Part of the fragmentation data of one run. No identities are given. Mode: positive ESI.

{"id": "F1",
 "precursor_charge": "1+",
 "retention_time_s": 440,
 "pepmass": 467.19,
 "ions": [[83.0495,101],[95.0855,103],[109.0651,115],[119.0857,136],[121.0648,112],[157.1014,118],[171.1171,97],[199.1122,108],[211.1118,104],[213.0918,142],[215.1073,125],[227.1069,116],[241.1225,149],[251.1073,109],[255.1021,129],[269.1177,155],[283.0964,102],[283.1329,153],[287.1277,99],[297.1121,121],[301.1435,126],[311.1275,172],[315.1227,113],[325.1439,99],[329.1013,93],[329.1394,142],[339.1228,116],[357.1338,192],[371.1498,138],[375.1443,108],[389.1589,150],[417.1554,129],[435.1656,160],[447.3474,113],[449.1801,137],[467.1915,1000]]}

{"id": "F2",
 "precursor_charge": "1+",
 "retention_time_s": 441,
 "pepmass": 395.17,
 "ions": [[145.1013,131],[157.1017,125],[171.1168,163],[183.1166,131],[187.1123,147],[197.0969,166],[201.0910,161],[203.1065,135],[211.1120,195],[215.1072,207],[229.0868,131],[229.1226,230],[233.1180,132],[239.1085,166],[243.1014,231],[243.1376,168],[257.1171,317],[271.1329,249],[275.1271,180],[285.1115,250],[285.1475,171],[289.1438,200],[299.1274,190],[299.1634,161],[303.1223,292],[303.1585,145],[317.1381,379],[317.1750,154],[321.1709,137],[331.1540,163],[335.1498,182],[345.1338,210],[363.1436,218],[377.1568,174],[377.2002,135],[395.1691,1000]]}

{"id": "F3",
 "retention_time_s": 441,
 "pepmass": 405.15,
 "ions": [[107.0855,51],[119.0857,48],[123.0806,50],[133.1015,48],[145.1016,48],[157.1015,58],[159.1173,50],[173.0964,48],[183.1172,49],[197.0965,52],[197.1329,52],[211.1120,60],[225.0912,46],[225.1277,47],[239.1069,76],[239.1444,48],[267.1015,51],[267.1375,47],[271.1338,49],[281.1541,68],[285.1122,59],[295.1321,57],[299.1270,65],[299.1633,59],[309.1480,76],[313.1435,57],[327.1227,82],[327.1598,98],[341.1759,72],[345.1710,51],[359.1866,76],[369.1707,47],[373.1284,50],[373.1700,66],[387.1822,113],[405.1526,1000]]}

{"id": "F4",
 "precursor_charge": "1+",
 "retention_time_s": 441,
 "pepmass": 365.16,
 "ions": [[119.0854,140],[143.0857,124],[145.1014,153],[157.1018,193],[161.0961,127],[171.1169,160],[173.0961,124],[173.1322,123],[185.0960,146],[199.1120,164],[203.1072,132],[213.0916,151],[213.1275,146],[217.1221,141],[227.1065,249],[231.1027,136],[231.1385,138],[241.1229,165],[245.1174,250],[255.1010,141],[259.1327,227],[269.1532,127],[273.1122,212],[287.1275,314],[287.1634,156],[301.1796,158],[305.1380,242],[315.1224,157],[315.1587,123],[319.1542,184],[319.1908,138],[329.1750,167],[333.1338,221],[347.1481,194],[347.1858,247],[365.1581,1000]]}

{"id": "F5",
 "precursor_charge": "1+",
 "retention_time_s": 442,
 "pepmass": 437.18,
 "ions": [[109.0649,80],[119.0859,77],[135.0806,67],[145.1015,78],[157.1014,72],[171.1168,76],[177.0910,65],[211.1120,100],[215.1074,72],[229.1216,90],[243.1012,73],[243.1382,68],[253.1240,77],[267.1024,70],[267.1382,65],[271.0985,84],[271.1330,84],[281.1173,81],[281.1527,76],[285.1119,113],[299.1274,140],[313.1074,67],[313.1434,74],[317.1390,76],[327.1226,78],[331.1542,89],[341.1389,101],[345.1334,91],[359.1501,156],[377.1624,70],[387.1412,115],[401.1589,70],[405.1547,156],[419.1585,94],[419.2091,75],[437.1859,1000]]}

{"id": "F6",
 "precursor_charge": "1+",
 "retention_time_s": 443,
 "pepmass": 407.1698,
 "ions": [[95.0493,63],[107.0856,65],[133.1012,61],[171.1168,77],[173.0961,74],[189.0916,59],[211.1119,58],[223.1126,56],[227.1072,102],[231.1021,63],[241.1224,140],[251.1061,56],[255.1378,58],[269.1175,129],[269.1535,75],[273.1125,68],[283.1328,93],[283.1693,78],[287.1282,94],[297.1119,96],[297.1480,60],[301.1430,85],[311.1272,64],[311.1639,77],[315.1231,116],[315.1588,70],[329.1378,127],[329.1744,65],[343.1546,80],[347.1494,113],[357.1334,76],[361.1647,68],[375.1436,144],[389.1543,86],[389.2044,74],[407.1688,1000]]}

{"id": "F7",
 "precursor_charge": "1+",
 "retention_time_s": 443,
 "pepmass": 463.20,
 "ions": [[109.0647,103],[135.0808,90],[145.1013,78],[149.0965,43],[161.0965,82],[179.0708,70],[187.1110,70],[189.0912,82],[201.0902,61],[215.1072,68],[223.1128,60],[227.1081,72],[241.1246,50],[265.1227,64],[269.1184,76],[293.1543,71],[297.1153,47],[297.1485,84],[311.1278,74],[311.1639,73],[325.1439,81],[339.1588,73],[343.1552,89],[353.1388,116],[357.1330,71],[357.1693,69],[371.1495,77],[385.1652,124],[389.1596,73],[399.2199,50],[413.1601,83],[431.1277,81],[431.1780,138],[445.1851,116],[447.3486,75],[463.2004,1000]]}

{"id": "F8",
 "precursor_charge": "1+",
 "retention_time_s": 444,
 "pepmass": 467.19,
 "ions": [[119.0858,105],[145.1012,104],[173.0962,91],[175.0754,92],[189.0908,92],[201.0914,124],[211.1121,99],[217.0861,104],[227.1073,112],[243.1380,108],[255.1011,108],[269.1169,92],[271.1336,112],[283.1327,128],[297.1114,156],[297.1480,96],[301.1076,92],[301.1441,101],[311.1271,122],[311.1649,108],[315.1224,91],[325.1062,98],[325.1436,103],[329.1392,165],[343.1180,105],[343.1550,177],[357.1339,188],[371.1470,141],[375.1456,99],[389.1611,160],[407.1673,119],[417.1542,107],[431.1685,112],[435.1667,170],[447.3472,99],[467.1913,1000]]}

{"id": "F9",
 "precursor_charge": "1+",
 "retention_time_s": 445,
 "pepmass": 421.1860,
 "ions": [[107.0857,103],[109.0650,99],[119.0856,124],[187.1121,101],[211.1118,111],[213.1277,98],[215.1076,103],[223.1125,116],[225.1273,100],[227.1077,138],[237.1287,118],[241.1228,118],[255.1020,155],[255.1383,155],[265.1218,110],[269.1176,112],[269.1530,113],[283.0968,130],[283.1326,203],[287.1283,136],[297.1115,102],[297.1481,174],[301.1429,104],[311.1271,144],[315.1580,131],[325.1432,164],[329.1425,134],[329.1743,110],[343.1545,202],[357.1699,140],[361.1664,130],[371.1490,141],[389.1222,133],[389.1639,172],[403.1736,261],[421.1885,1000]]}

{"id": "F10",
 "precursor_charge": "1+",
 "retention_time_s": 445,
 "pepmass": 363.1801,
 "ions": [[119.0857,215],[145.1017,204],[157.1014,323],[159.1170,272],[169.1013,248],[171.1171,261],[173.0959,236],[183.1167,195],[185.0959,194],[187.1120,199],[197.1330,205],[199.1122,213],[211.1119,236],[215.1080,301],[225.1277,308],[229.1224,249],[239.1429,262],[243.1014,309],[243.1382,291],[257.1166,204],[257.1537,327],[271.1326,279],[271.1680,272],[285.1116,258],[285.1483,518],[299.1277,205],[299.1635,436],[303.1228,290],[303.1592,338],[313.1423,284],[317.1749,336],[327.1588,263],[331.1177,258],[331.1549,333],[345.1700,535],[363.1810,1000]]}

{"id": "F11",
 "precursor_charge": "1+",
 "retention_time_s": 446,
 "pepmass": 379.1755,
 "ions": [[107.0857,160],[171.1172,241],[173.0968,161],[185.0967,211],[185.1322,164],[187.1105,170],[197.1329,171],[199.1119,226],[203.1060,160],[213.0915,200],[213.1270,241],[227.1065,220],[231.1012,162],[241.1225,300],[255.1381,254],[259.1332,292],[269.1174,205],[269.1521,190],[273.1121,159],[273.1487,301],[283.1331,229],[287.0909,200],[287.1273,260],[301.1076,160],[301.1433,479],[305.1387,168],[315.1587,244],[319.1182,162],[319.1544,293],[329.1390,246],[333.1699,284],[343.1545,214],[347.1501,311],[361.1653,357],[361.2023,163],[379.1752,1000]]}

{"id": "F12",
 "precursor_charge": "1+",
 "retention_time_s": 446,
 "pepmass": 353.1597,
 "ions": [[119.0858,171],[131.0858,178],[145.1014,478],[149.0962,389],[157.1010,165],[159.0806,340],[159.1169,256],[171.1168,180],[173.0963,809],[177.0918,171],[187.1124,292],[191.1066,394],[201.0913,427],[201.1279,172],[205.0860,166],[205.1225,714],[215.1070,513],[219.1019,1000],[219.1365,197],[229.1218,243],[233.1174,623],[243.1011,279],[247.0960,186],[247.1329,253],[257.1171,195],[261.1122,550],[275.1276,361],[279.1227,326],[289.1438,188],[289.1792,198],[293.1383,410],[303.1223,220],[307.1538,225],[321.1329,361],[335.1487,250],[353.1588,660]]}

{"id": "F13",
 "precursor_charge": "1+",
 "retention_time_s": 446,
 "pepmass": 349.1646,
 "ions": [[107.0857,166],[145.1015,161],[157.1016,226],[159.0812,155],[159.1168,188],[171.1171,164],[183.1169,206],[185.1331,160],[187.1122,193],[197.1329,195],[201.0914,158],[201.1279,185],[211.1131,166],[215.1064,224],[215.1419,162],[225.1287,174],[229.1225,358],[243.1023,167],[243.1380,315],[257.1169,267],[257.1530,193],[271.1329,344],[275.1280,163],[285.1484,309],[285.1841,154],[289.1074,146],[289.1434,330],[299.1277,152],[303.1586,366],[313.1432,168],[313.1796,159],[317.1030,180],[317.1394,293],[331.1541,445],[331.1911,261],[349.1642,1000]]}

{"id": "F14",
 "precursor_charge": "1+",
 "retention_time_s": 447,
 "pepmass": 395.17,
 "ions": [[109.0646,126],[145.1017,109],[157.1008,109],[171.1170,126],[173.0961,121],[187.1120,118],[201.0918,112],[213.1267,112],[215.1071,214],[217.1230,120],[229.0876,107],[229.1225,219],[239.1061,103],[243.1013,154],[257.1169,222],[257.1548,114],[271.1327,147],[275.1277,177],[285.1116,183],[285.1479,109],[289.1432,181],[299.1274,166],[299.1638,131],[303.1227,228],[303.1580,114],[317.1388,262],[317.1750,167],[331.1541,116],[335.1487,193],[345.1334,183],[345.1712,134],[349.1640,103],[363.1425,209],[377.1536,117],[377.2026,146],[395.1687,1000]]}

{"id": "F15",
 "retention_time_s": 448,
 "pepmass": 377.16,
 "ions": [[133.1011,67],[171.1164,72],[173.0963,82],[183.1170,66],[185.1327,67],[197.0962,76],[201.0910,71],[211.1129,83],[213.1280,76],[215.1075,70],[225.0911,71],[225.1278,84],[229.1230,107],[239.1070,96],[243.1382,79],[253.1219,81],[253.1591,67],[257.1171,126],[257.1532,80],[271.1333,113],[271.1689,81],[285.1125,95],[285.1488,75],[299.1276,117],[299.1641,119],[303.1230,84],[313.1741,96],[317.1392,124],[317.1757,68],[327.1231,81],[331.1536,96],[331.1909,83],[345.1330,184],[359.1483,98],[359.1863,149],[377.1589,1000]]}

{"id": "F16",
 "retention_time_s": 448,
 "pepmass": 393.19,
 "ions": [[119.0855,393],[171.1171,412],[173.0961,367],[187.1120,367],[199.1114,452],[213.1276,424],[215.1068,433],[227.1065,638],[241.1231,486],[243.1383,376],[255.1025,640],[255.1387,575],[269.1193,519],[269.1511,457],[273.1139,432],[273.1470,444],[283.0951,381],[283.1314,434],[287.1268,594],[287.1627,407],[297.1468,467],[301.1058,499],[301.1418,609],[315.1212,585],[315.1576,794],[329.1737,389],[333.1364,480],[333.1681,508],[343.1538,580],[347.1848,529],[357.1688,471],[361.1263,669],[361.1671,624],[375.1388,448],[375.1823,821],[393.1916,1000]]}

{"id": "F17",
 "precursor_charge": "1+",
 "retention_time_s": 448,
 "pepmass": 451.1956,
 "ions": [[95.0856,152],[107.0856,159],[119.0856,169],[123.0804,167],[171.1174,159],[173.0966,151],[185.0965,151],[211.1119,153],[225.1275,155],[227.1068,203],[239.1068,159],[253.1223,186],[257.1177,168],[267.1375,196],[271.1322,178],[281.1169,194],[285.1125,153],[285.1486,165],[295.1330,221],[299.1281,212],[299.1642,149],[313.1071,182],[313.1430,347],[327.1589,192],[341.1395,321],[345.1711,167],[355.1542,198],[373.1672,296],[391.1761,174],[401.1605,175],[415.1744,182],[419.1319,222],[419.1730,186],[433.1840,250],[447.3460,254],[451.2023,1000]]}

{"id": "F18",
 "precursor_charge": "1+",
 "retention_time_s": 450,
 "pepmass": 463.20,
 "ions": [[105.0701,62],[107.0856,78],[109.0651,62],[119.0860,63],[135.0803,64],[137.0601,63],[145.1018,65],[157.1013,64],[159.0809,80],[171.1178,60],[173.0969,65],[183.1168,60],[185.0960,58],[213.0913,61],[227.1068,67],[265.1231,65],[269.1179,82],[283.1329,68],[293.1175,60],[297.1480,68],[311.1269,67],[325.1426,67],[339.1594,73],[343.1551,58],[353.1380,83],[367.1545,58],[371.1490,65],[385.1653,107],[403.1366,65],[403.1783,83],[413.1615,66],[427.1722,75],[431.1791,132],[445.1821,77],[447.3491,80],[463.1993,1000]]}

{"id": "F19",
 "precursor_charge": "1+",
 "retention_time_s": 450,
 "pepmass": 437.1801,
 "ions": [[109.0650,67],[119.0857,64],[121.0649,68],[157.1018,65],[173.0964,72],[211.1126,82],[215.1078,73],[225.1278,65],[229.1230,72],[239.1071,75],[243.1020,60],[253.1225,91],[255.1383,70],[257.1172,77],[267.1012,68],[271.1329,85],[281.1164,92],[281.1533,64],[285.1125,90],[285.1490,99],[299.1279,135],[313.1430,97],[317.1389,89],[327.1231,125],[327.1599,80],[331.1534,70],[341.1392,91],[341.1766,77],[345.1342,113],[359.1476,127],[359.1858,73],[377.1613,86],[387.1440,72],[405.1540,147],[419.1689,70],[437.1849,1000]]}

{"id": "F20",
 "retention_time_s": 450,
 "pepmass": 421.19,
 "ions": [[107.0856,80],[135.0805,82],[199.1118,86],[211.1119,83],[213.0923,82],[213.1281,82],[215.1066,116],[223.1125,80],[227.1079,113],[239.1070,81],[239.1440,87],[241.1234,112],[255.1016,82],[255.1390,111],[259.1340,82],[269.1171,143],[273.1483,77],[283.0973,90],[283.1328,168],[297.1482,132],[301.1436,103],[311.1283,145],[315.1583,103],[325.1436,161],[329.1389,126],[343.1546,150],[347.1492,78],[357.1699,128],[361.1274,83],[361.1670,77],[371.1476,121],[375.1788,105],[385.1638,97],[389.1611,194],[403.1738,186],[421.1866,1000]]}

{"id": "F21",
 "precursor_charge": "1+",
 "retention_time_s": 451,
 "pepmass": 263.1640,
 "ions": [[81.0700,26],[83.0494,22],[95.0492,23],[105.0700,35],[107.0856,31],[109.0650,22],[111.0442,19],[119.0857,71],[131.0856,18],[133.1014,67],[135.0805,43],[137.0962,20],[143.0858,41],[145.1011,19],[147.0806,101],[149.0963,18],[157.1014,46],[159.0808,18],[159.1170,49],[161.0964,107],[161.1324,20],[163.0758,31],[175.1119,30],[175.1485,26],[177.0916,19],[185.1326,51],[189.0912,82],[189.1266,19],[203.1069,43],[203.1433,86],[207.1019,92],[217.1231,27],[227.1430,22],[245.1172,23],[245.1537,67],[263.1642,1000]]}

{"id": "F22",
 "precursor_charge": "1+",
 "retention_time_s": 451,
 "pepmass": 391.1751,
 "ions": [[107.0856,83],[149.0236,1000],[157.1013,73],[167.0341,95],[171.1171,71],[183.1166,78],[185.0960,71],[197.0960,79],[197.1329,73],[199.1118,89],[211.1121,123],[225.1284,122],[229.1223,72],[239.1073,99],[243.1372,78],[253.1225,171],[257.1177,112],[267.1382,97],[271.1328,151],[281.1176,81],[285.1122,71],[285.1480,141],[295.1324,97],[299.1272,125],[313.1064,71],[313.1430,168],[317.1390,93],[327.1587,152],[331.1541,188],[341.1393,124],[345.1698,113],[359.1116,75],[359.1498,173],[373.1636,169],[373.2027,82],[391.1746,945]]}

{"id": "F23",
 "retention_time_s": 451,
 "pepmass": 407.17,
 "ions": [[109.0649,70],[119.0856,74],[171.1169,72],[173.0964,78],[183.1174,69],[213.0910,68],[213.1277,71],[227.1074,113],[241.1222,109],[255.1020,112],[255.1382,83],[269.1172,147],[269.1499,86],[273.1156,74],[273.1484,70],[283.1327,92],[287.1275,96],[297.1118,79],[297.1475,74],[301.1432,140],[311.1275,72],[311.1642,81],[315.1214,70],[315.1589,89],[329.1401,135],[329.1694,111],[343.1913,72],[347.1495,122],[357.1328,96],[357.1727,85],[361.1624,86],[371.1860,71],[375.1417,173],[389.1531,90],[389.2036,89],[407.1688,1000]]}

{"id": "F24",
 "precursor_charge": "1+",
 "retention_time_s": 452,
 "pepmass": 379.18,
 "ions": [[107.0856,170],[119.0855,184],[171.1168,200],[173.0961,201],[185.0957,174],[187.1111,207],[199.1121,248],[201.0912,167],[213.0916,198],[213.1268,276],[217.0860,168],[227.1069,230],[227.1432,179],[231.1385,183],[241.0855,166],[241.1224,354],[245.1171,203],[255.1373,270],[259.1322,301],[269.1174,196],[273.1161,187],[273.1486,273],[283.1327,239],[287.1279,305],[301.1431,504],[305.1385,165],[315.1591,191],[319.1170,193],[319.1546,338],[329.1393,266],[333.1700,287],[343.1546,234],[347.1111,202],[347.1499,347],[361.1654,378],[379.1750,1000]]}

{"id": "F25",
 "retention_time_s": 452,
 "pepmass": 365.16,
 "ions": [[109.0649,110],[119.0858,135],[145.1014,124],[157.1013,129],[171.1171,181],[173.0954,113],[185.0960,160],[187.1119,134],[199.1119,200],[201.0905,113],[203.1067,139],[213.1273,133],[217.1220,139],[227.1070,197],[231.1017,122],[231.1375,124],[241.1226,190],[245.1171,240],[255.1019,123],[259.1327,218],[269.1183,131],[269.1537,131],[273.1121,180],[273.1483,155],[287.1279,212],[287.1638,172],[301.1801,142],[305.1382,224],[315.1220,137],[319.1537,148],[319.1904,127],[329.1755,153],[333.1336,194],[347.1485,164],[347.1862,251],[365.1580,1000]]}

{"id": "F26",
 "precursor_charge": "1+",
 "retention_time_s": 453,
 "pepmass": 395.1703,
 "ions": [[107.0856,113],[119.0854,124],[161.0961,122],[171.1172,123],[173.0958,136],[187.1122,139],[199.1130,120],[201.0914,160],[211.1123,161],[215.1070,237],[229.0872,117],[229.1232,240],[239.1077,134],[241.1230,118],[243.1012,209],[243.1391,194],[257.1172,308],[257.1553,115],[271.0970,118],[271.1331,204],[275.1277,188],[285.1122,234],[285.1489,117],[289.1431,194],[299.1272,190],[299.1632,130],[303.1230,199],[317.1387,317],[317.1748,112],[331.1546,114],[335.1490,171],[345.1336,235],[363.1415,191],[377.1559,169],[377.1983,135],[395.1688,1000]]}

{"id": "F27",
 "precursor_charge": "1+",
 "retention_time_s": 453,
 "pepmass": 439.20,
 "ions": [[157.1015,534],[181.0860,504],[187.1121,578],[189.0915,547],[197.0964,487],[199.1121,524],[213.0914,506],[213.1280,502],[217.0864,518],[223.1124,484],[227.1068,648],[231.1017,614],[241.1224,876],[245.1177,479],[255.1017,477],[269.1170,603],[283.1326,657],[287.1273,628],[301.1069,527],[301.1434,853],[311.1272,752],[315.1226,639],[319.1186,480],[319.1555,536],[329.1394,731],[343.1552,784],[347.1133,478],[347.1498,673],[357.1339,521],[361.1655,1000],[371.1497,510],[375.1448,501],[377.2297,528],[389.1617,644],[407.1737,472],[421.1892,475]]}

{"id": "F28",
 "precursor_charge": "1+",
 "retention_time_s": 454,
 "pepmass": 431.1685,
 "ions": [[93.0701,428],[95.0493,479],[105.0701,469],[107.0858,698],[109.0652,518],[119.0857,565],[145.1014,461],[151.0756,485],[159.0811,479],[169.1013,476],[171.1172,448],[173.0963,482],[219.1016,434],[225.1269,446],[227.1074,469],[229.1229,596],[237.1279,437],[239.1087,454],[249.1276,469],[253.1233,526],[267.1384,765],[285.1490,472],[295.1323,697],[295.1684,478],[313.1435,491],[323.1271,544],[327.1595,664],[337.1447,525],[341.1397,501],[355.1537,813],[369.1707,470],[369.2067,534],[373.1659,651],[387.1795,469],[401.1628,914],[415.1709,1000]]}

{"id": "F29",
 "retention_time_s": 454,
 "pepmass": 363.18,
 "ions": [[135.0806,197],[145.1012,227],[171.1173,233],[183.1173,192],[187.1120,238],[197.1328,249],[199.1125,245],[201.0910,215],[211.1125,213],[215.1071,299],[225.0926,197],[225.1281,257],[229.0871,193],[229.1228,266],[239.1433,188],[243.1008,248],[243.1378,270],[257.1173,217],[257.1540,359],[267.1381,222],[271.1336,250],[271.1672,249],[285.1129,206],[285.1485,396],[289.1432,210],[299.1644,385],[303.1226,248],[303.1592,370],[313.1430,206],[317.1380,202],[317.1747,346],[327.1598,238],[331.1188,216],[331.1548,314],[345.1702,546],[363.1806,1000]]}

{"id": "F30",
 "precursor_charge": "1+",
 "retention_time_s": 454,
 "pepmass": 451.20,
 "ions": [[95.0494,138],[95.0857,120],[123.0807,123],[131.0858,118],[135.0808,140],[159.0808,120],[161.0965,121],[173.0966,119],[199.1120,117],[215.1073,116],[227.1074,145],[241.1235,122],[253.1231,201],[257.1173,120],[267.1385,188],[269.1180,118],[281.1168,134],[285.1114,140],[285.1487,132],[295.1329,149],[313.1068,144],[313.1435,178],[327.1236,120],[327.1592,140],[341.1398,216],[345.1342,122],[355.1542,195],[359.1503,164],[373.1264,129],[373.1661,201],[401.1601,127],[419.1334,167],[419.1742,147],[433.1817,179],[447.3458,143],[451.2023,1000]]}

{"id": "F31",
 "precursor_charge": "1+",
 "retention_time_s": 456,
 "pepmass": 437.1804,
 "ions": [[107.0855,64],[157.1015,64],[161.0966,63],[173.0965,65],[187.1119,55],[189.0912,55],[211.1119,61],[225.1280,71],[229.1226,74],[239.1083,82],[239.1439,56],[243.1012,72],[253.1227,59],[257.1180,68],[267.1016,59],[271.1322,81],[281.1176,87],[281.1537,54],[285.1115,78],[285.1483,63],[295.1326,66],[299.1279,113],[313.1432,85],[317.1386,84],[327.1231,115],[327.1587,61],[331.1537,69],[341.1407,71],[341.1754,80],[345.1342,90],[359.1494,103],[363.1433,63],[377.1587,61],[405.1541,139],[419.1687,56],[437.1852,1000]]}

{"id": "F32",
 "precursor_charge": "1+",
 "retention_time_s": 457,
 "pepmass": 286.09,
 "ions": [[105.0279,10],[145.1014,11],[182.0496,170],[194.0496,509],[195.0667,11],[226.0891,11],[231.0707,53],[248.0963,92],[250.1123,1000],[268.1343,13],[269.1374,11]]}

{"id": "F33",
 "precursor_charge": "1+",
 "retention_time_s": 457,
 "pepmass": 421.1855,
 "ions": [[105.0701,99],[107.0857,96],[123.0807,90],[145.1015,85],[157.1013,99],[161.0962,79],[177.0913,88],[211.1122,96],[213.1275,100],[237.1278,86],[241.1226,111],[255.1018,87],[255.1382,97],[265.1223,112],[269.1173,165],[283.1337,156],[285.1489,80],[287.1281,80],[297.1482,150],[301.1431,122],[311.1279,123],[311.1635,96],[315.1588,151],[325.1436,106],[329.1385,124],[329.1749,82],[343.1548,229],[357.1696,103],[361.1286,94],[361.1666,122],[371.1478,149],[375.1796,104],[389.1212,94],[389.1628,173],[403.1728,186],[421.1869,1000]]}

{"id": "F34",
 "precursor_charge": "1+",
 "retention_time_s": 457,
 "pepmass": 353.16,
 "ions": [[107.0857,176],[109.0650,245],[145.1019,189],[157.1014,178],[159.0808,212],[159.1170,200],[161.0959,309],[171.1163,177],[173.0961,377],[177.0910,210],[187.1120,364],[191.1075,218],[201.0914,314],[201.1282,185],[205.0866,218],[205.1223,282],[215.1073,444],[219.1014,285],[229.1233,251],[233.1170,443],[243.1020,363],[247.1324,340],[257.1172,228],[257.1541,176],[261.1121,469],[275.1277,468],[275.1640,222],[279.1233,234],[289.1073,189],[293.1388,430],[303.1228,272],[307.1540,210],[321.1333,1000],[335.1510,215],[335.1850,230],[353.1586,696]]}

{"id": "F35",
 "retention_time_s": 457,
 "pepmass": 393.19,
 "ions": [[107.0858,356],[157.1013,468],[171.1166,369],[173.0962,430],[185.0964,384],[187.1114,386],[199.1122,414],[203.1075,379],[213.0916,399],[213.1280,385],[227.1067,587],[229.1223,423],[241.1223,571],[245.1173,391],[255.1017,466],[255.1386,651],[259.1333,381],[269.1526,522],[273.1165,376],[273.1464,414],[287.1264,532],[287.1630,463],[297.1471,484],[301.1059,444],[301.1421,561],[315.1209,603],[315.1578,892],[333.1324,569],[333.1685,357],[343.1526,516],[347.1841,408],[357.1686,414],[361.1291,659],[361.1653,606],[375.1799,636],[393.1913,1000]]}

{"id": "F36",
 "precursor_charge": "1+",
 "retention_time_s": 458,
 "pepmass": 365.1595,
 "ions": [[157.1013,158],[159.1164,148],[171.1166,141],[173.0965,149],[185.0958,148],[187.1117,132],[199.1116,188],[201.1281,141],[213.1276,149],[217.1225,160],[227.1071,188],[231.1013,133],[231.1380,172],[241.1226,175],[245.1172,240],[255.1017,139],[255.1385,127],[259.1321,127],[259.1700,147],[273.1122,203],[277.1796,222],[287.1276,275],[287.1639,181],[301.1428,130],[301.1792,237],[305.1382,201],[305.1749,124],[315.1227,135],[315.1591,124],[319.1542,168],[319.1907,135],[329.1747,200],[333.1342,255],[347.1480,155],[347.1863,343],[365.1580,1000]]}

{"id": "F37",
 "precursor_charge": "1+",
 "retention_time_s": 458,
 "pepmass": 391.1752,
 "ions": [[145.1013,78],[149.0235,995],[159.1170,88],[167.0337,112],[173.0962,81],[183.1171,80],[185.1326,79],[197.0961,81],[197.1323,82],[201.0911,81],[211.1125,124],[215.1072,85],[225.1280,114],[227.1071,79],[229.1225,85],[239.1067,99],[243.1014,79],[253.1225,92],[257.1169,97],[267.1021,75],[267.1373,134],[271.1327,176],[281.1174,92],[285.1479,138],[295.1323,97],[299.1278,99],[299.1634,83],[313.1430,177],[327.1588,104],[331.1540,159],[341.1392,114],[345.1692,109],[359.1494,207],[373.1631,143],[373.2070,122],[391.1741,1000]]}

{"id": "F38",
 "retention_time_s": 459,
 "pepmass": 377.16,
 "ions": [[95.0856,67],[171.1174,76],[187.1121,67],[197.0959,89],[197.1327,95],[211.1121,95],[213.1278,68],[215.1072,82],[225.1280,75],[229.1217,88],[239.1075,74],[239.1425,83],[243.1014,68],[243.1388,95],[253.1229,81],[257.1173,131],[257.1532,74],[271.1352,93],[271.1662,74],[281.1537,78],[285.1122,95],[285.1486,92],[299.1276,160],[299.1629,116],[313.1796,101],[317.1385,124],[317.1753,104],[327.1595,68],[331.1543,86],[331.1914,90],[341.1761,73],[345.1334,115],[345.1712,93],[359.1472,87],[359.1879,150],[377.1579,1000]]}

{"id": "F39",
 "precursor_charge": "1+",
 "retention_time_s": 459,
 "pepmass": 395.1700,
 "ions": [[119.0857,157],[157.1012,153],[159.1172,134],[173.0964,147],[185.0957,160],[187.1120,195],[189.0908,140],[197.0967,171],[201.0917,182],[211.1134,151],[215.1069,255],[225.0930,139],[227.1066,137],[229.0871,132],[229.1223,242],[239.1075,157],[243.1020,245],[243.1380,179],[257.1166,294],[261.1114,136],[271.1331,191],[275.1273,209],[285.1120,272],[285.1486,168],[289.1432,208],[299.1274,197],[299.1634,134],[303.1228,274],[303.1593,131],[317.1388,297],[335.1490,217],[345.1337,153],[345.1688,143],[363.1453,312],[377.1566,183],[395.1693,1000]]}

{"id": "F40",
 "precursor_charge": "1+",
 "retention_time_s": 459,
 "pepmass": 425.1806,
 "ions": [[119.0856,146],[167.0704,149],[177.0910,147],[185.0964,196],[199.1119,177],[201.0911,158],[203.1065,151],[215.1063,148],[227.1089,243],[229.1217,186],[231.1023,212],[241.1227,236],[245.1178,246],[255.1018,264],[259.0961,154],[259.1328,149],[269.1168,205],[269.1535,147],[273.1114,219],[287.1270,304],[297.1110,159],[301.1063,208],[301.1430,179],[305.1383,197],[315.1217,285],[315.1585,198],[319.1530,165],[329.1372,174],[333.1331,262],[347.1486,313],[347.1865,147],[365.1596,168],[375.1429,259],[393.1535,308],[407.1680,203],[425.1793,1000]]}

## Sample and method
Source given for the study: environmental samples
Instrument: Q Exactive
Material: seawater dissolved organic matter
Method: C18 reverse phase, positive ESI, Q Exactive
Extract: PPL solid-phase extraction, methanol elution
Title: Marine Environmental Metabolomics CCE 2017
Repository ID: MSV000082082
